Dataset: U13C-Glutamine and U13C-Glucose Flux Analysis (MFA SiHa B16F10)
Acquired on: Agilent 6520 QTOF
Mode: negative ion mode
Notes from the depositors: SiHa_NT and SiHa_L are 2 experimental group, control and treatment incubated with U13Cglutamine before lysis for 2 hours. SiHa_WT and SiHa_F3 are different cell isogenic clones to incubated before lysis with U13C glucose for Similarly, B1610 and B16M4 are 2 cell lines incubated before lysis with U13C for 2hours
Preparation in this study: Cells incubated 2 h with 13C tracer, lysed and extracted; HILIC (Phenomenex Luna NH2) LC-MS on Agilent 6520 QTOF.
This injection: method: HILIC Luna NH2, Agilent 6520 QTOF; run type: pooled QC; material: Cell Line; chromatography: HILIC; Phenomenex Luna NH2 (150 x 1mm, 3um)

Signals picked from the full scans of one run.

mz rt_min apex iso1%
419.948 14.18 1.2e3 -
667.119 14.20 2.9e3 -
567.053 14.20 2.3e3 -
208.069 14.20 1.7e3 -
204.970 14.20 1.4e3 -
291.100 14.20 1.3e3 -
684.083 14.21 2.8e3 31
202.057 14.21 1.5e3 -
728.046 14.25 1.3e3 -
663.105 14.26 2.7e3 -
724.077 14.26 2.0e3 -
706.058 14.26 1.9e3 35
181.008 14.26 1.3e3 -
416.269 14.28 1.4e3 -
243.044 14.30 3.8e3 11
185.092 14.30 1.4e3 -
349.011 14.31 1.4e3 -
247.049 14.33 2.2e3 -
257.047 14.33 1.2e3 -
254.961 14.35 4.0e3 -
138.944 14.35 2.9e3 -
400.869 14.35 1.5e3 -
162.963 14.36 1.4e3 -
124.965 14.36 1.3e3 -
198.965 14.38 2.7e3 -
174.061 14.38 2.4e3 -
230.929 14.38 1.5e3 -
211.076 14.38 1.3e3 -
222.927 14.40 1.4e3 -
232.064 14.40 1.3e3 -
134.975 14.41 3.2e3 -
285.099 14.41 2.1e3 -
291.103 14.41 1.3e3 -
247.052 14.43 2.5e3 -
334.898 14.43 2.5e3 -
285.049 14.43 2.1e3 -
276.942 14.43 1.7e3 -
164.966 14.43 1.6e3 -
202.054 14.43 1.3e3 -
173.106 14.43 1.2e3 -
196.937 14.45 1.2e3 -
98.954 14.46 3.2e3 -
255.027 14.46 1.7e3 -
325.029 14.46 1.2e3 -
208.074 14.48 1.8e3 -
233.049 14.51 2.9e3 -
216.924 14.51 2.1e3 -
336.903 14.53 1.8e3 -
230.931 14.53 1.3e3 -
208.072 14.55 1.8e3 -
198.914 14.55 1.7e3 -
158.952 14.55 1.3e3 -
289.063 14.56 2.0e3 -
291.100 14.56 1.3e3 -
276.940 14.56 1.3e3 -
204.915 14.58 1.4e3 -
176.930 14.60 2.7e3 -
271.099 14.60 2.4e3 19
177.039 14.60 2.1e3 -
292.893 14.60 2.1e3 -
405.158 14.60 2.0e3 -
261.129 14.60 1.3e3 -
258.924 14.63 2.0e3 -
193.057 14.63 1.7e3 -
211.080 14.63 1.5e3 -
157.123 14.63 1.4e3 -
258.918 14.65 1.7e3 -
432.262 14.66 1.2e3 -
174.062 14.68 2.0e3 -
325.029 14.68 1.3e3 -
258.916 14.71 1.9e3 -
255.234 14.71 1.6e3 -
196.932 14.75 2.8e3 -
296.889 14.75 1.2e3 -
384.017 14.75 1.1e3 -
322.015 14.76 2.2e3 -
236.922 14.76 1.6e3 -
399.990 14.78 2.4e3 -
288.921 14.78 2.0e3 -
152.014 14.78 1.7e3 -
256.900 14.81 3.5e3 -
167.037 14.81 2.9e3 -
118.955 14.81 1.7e3 -
527.069 14.81 1.4e3 -
279.047 14.81 1.3e3 -
420.015 14.81 1.2e3 -
218.913 14.83 2.4e3 -
280.044 14.83 2.1e3 -
644.179 14.83 1.8e3 -
178.976 14.83 1.7e3 -
583.054 14.83 1.6e3 -
401.981 14.83 1.3e3 -
278.882 14.83 1.2e3 -
806.989 14.83 1.2e3 -
447.273 14.83 1.2e3 -
561.073 14.85 3.0e3 -
274.904 14.85 2.1e3 -
280.041 14.85 1.9e3 -
461.114 14.86 4.0e3 21
123.996 14.86 2.4e3 -
